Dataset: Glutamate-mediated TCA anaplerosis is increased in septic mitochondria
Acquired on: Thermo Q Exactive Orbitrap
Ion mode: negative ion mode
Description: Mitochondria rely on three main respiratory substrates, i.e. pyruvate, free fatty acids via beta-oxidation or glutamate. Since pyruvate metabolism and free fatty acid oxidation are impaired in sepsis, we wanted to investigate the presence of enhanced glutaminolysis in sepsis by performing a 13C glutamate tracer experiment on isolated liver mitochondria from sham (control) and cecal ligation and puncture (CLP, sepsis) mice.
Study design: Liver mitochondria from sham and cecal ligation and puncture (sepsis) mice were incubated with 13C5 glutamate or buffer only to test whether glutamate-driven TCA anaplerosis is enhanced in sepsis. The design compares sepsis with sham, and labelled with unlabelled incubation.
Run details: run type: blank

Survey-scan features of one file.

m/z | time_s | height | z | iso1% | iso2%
272.156 | 528 | 7.7e5 | 1 | 14 | 65
70.946 | 528 | 7.3e5 | - | - | -
200.098 | 528 | 5.0e5 | - | - | -
102.976 | 528 | 3.6e5 | - | - | -
136.892 | 528 | 3.1e5 | - | - | -
202.096 | 528 | 2.9e5 | - | - | -
162.839 | 528 | 2.4e5 | - | - | -
201.803 | 528 | 2.3e5 | - | - | -
179.841 | 528 | 2.1e5 | - | - | -
330.134 | 528 | 2.0e5 | - | - | -
74.940 | 528 | 1.9e5 | - | - | -
181.838 | 528 | 1.8e5 | - | - | -
152.884 | 528 | 1.8e5 | - | - | -
144.870 | 528 | 1.7e5 | - | - | -
146.867 | 528 | 1.7e5 | - | - | -
268.802 | 528 | 1.7e5 | - | - | -
130.889 | 528 | 1.2e5 | - | - | -
92.928 | 529 | 1.8e6 | - | - | -
94.925 | 529 | 1.3e6 | - | - | -
119.035 | 529 | 1.3e6 | 1 | 4 | -
176.982 | 529 | 4.3e5 | 1 | 13 | 41
96.922 | 529 | 2.6e5 | - | - | -
168.915 | 529 | 1.2e5 | - | - | -
192.959 | 530 | 4.5e5 | - | - | -
150.887 | 530 | 1.6e5 | - | - | -
194.956 | 530 | 1.2e5 | - | - | -
116.973 | 530 | 2.0e6 | - | - | -
118.970 | 530 | 6.8e5 | - | - | -
298.144 | 530 | 5.7e5 | 1 | 14 | 34
198.976 | 530 | 1.5e5 | - | - | -
160.999 | 531 | 8.9e5 | 1 | 4 | 35
146.983 | 531 | 7.3e5 | - | - | -
197.040 | 531 | 3.3e5 | - | - | -
194.096 | 531 | 3.2e5 | - | - | -
148.980 | 531 | 2.3e5 | - | - | -
217.062 | 531 | 1.8e5 | - | - | -
132.968 | 531 | 1.2e5 | - | - | -
247.014 | 531 | 2.1e5 | - | - | -
231.037 | 531 | 1.2e5 | - | - | -
171.028 | 533 | 1.8e6 | 1 | 5 | -
215.054 | 533 | 1.0e6 | 1 | 8 | -
201.039 | 533 | 6.3e5 | - | - | -
187.023 | 533 | 1.6e5 | - | - | -
253.031 | 533 | 3.7e5 | - | - | -
335.035 | 533 | 1.9e5 | - | - | -
251.095 | 533 | 1.8e5 | - | - | -
265.111 | 534 | 3.5e5 | - | - | -
138.077 | 534 | 3.3e5 | 1 | 17 | 11
303.088 | 534 | 2.2e5 | - | - | -
138.075 | 535 | 1.3e6 | - | - | -
221.084 | 535 | 1.3e6 | - | - | -
137.068 | 535 | 2.4e5 | - | - | -
220.078 | 536 | 1.4e5 | - | - | -
119.035 | 538 | 9.5e5 | 1 | 4 | -
110.976 | 538 | 9.2e5 | - | - | -
365.033 | 538 | 1.3e5 | - | - | -
280.169 | 539 | 1.3e5 | - | - | -
78.959 | 540 | 5.8e5 | - | - | -
155.002 | 541 | 5.2e5 | - | - | -
199.023 | 541 | 1.9e5 | - | - | -
134.048 | 542 | 1.5e6 | 1 | 7 | -
241.107 | 542 | 8.6e5 | - | - | -
157.012 | 542 | 6.5e5 | - | - | -
287.995 | 542 | 3.0e5 | - | - | -
169.012 | 542 | 2.9e5 | - | - | -
291.008 | 542 | 2.9e5 | - | - | -
117.929 | 542 | 2.5e5 | - | - | -
285.133 | 542 | 2.1e5 | - | - | -
300.128 | 542 | 2.0e5 | - | - | -
178.973 | 544 | 3.0e5 | - | - | -
283.029 | 545 | 9.1e5 | - | - | -
141.014 | 545 | 2.2e5 | - | - | -
299.007 | 546 | 8.6e5 | - | - | -
236.993 | 546 | 1.6e5 | - | - | -
285.027 | 546 | 1.4e5 | - | - | -
119.035 | 546 | 7.4e5 | - | - | -
202.029 | 546 | 2.6e5 | - | - | -
203.033 | 547 | 1.2e5 | - | - | -
119.035 | 548 | 9.0e5 | - | - | -
239.016 | 549 | 1.2e5 | - | - | -
234.977 | 551 | 1.8e5 | - | - | -
381.010 | 553 | 3.5e5 | - | - | -
204.028 | 554 | 2.0e5 | - | - | -
469.031 | 554 | 1.6e5 | - | - | -
119.035 | 556 | 8.7e5 | - | - | -
387.027 | 559 | 7.0e5 | - | - | -
218.007 | 559 | 3.6e5 | - | - | -
299.007 | 559 | 8.3e5 | - | - | -
345.277 | 559 | 3.0e5 | - | - | -
323.110 | 561 | 1.3e5 | - | - | -
305.024 | 562 | 2.1e6 | - | - | -
100.004 | 562 | 2.9e5 | - | - | -
325.018 | 562 | 2.9e5 | - | - | -
95.025 | 562 | 2.5e5 | - | - | -
373.012 | 563 | 1.4e5 | - | - | -
407.021 | 563 | 1.2e5 | - | - | -
212.980 | 563 | 1.2e5 | - | - | -
242.177 | 563 | 1.3e5 | - | - | -
141.014 | 566 | 2.3e5 | - | - | -
220.997 | 566 | 1.3e5 | - | - | -
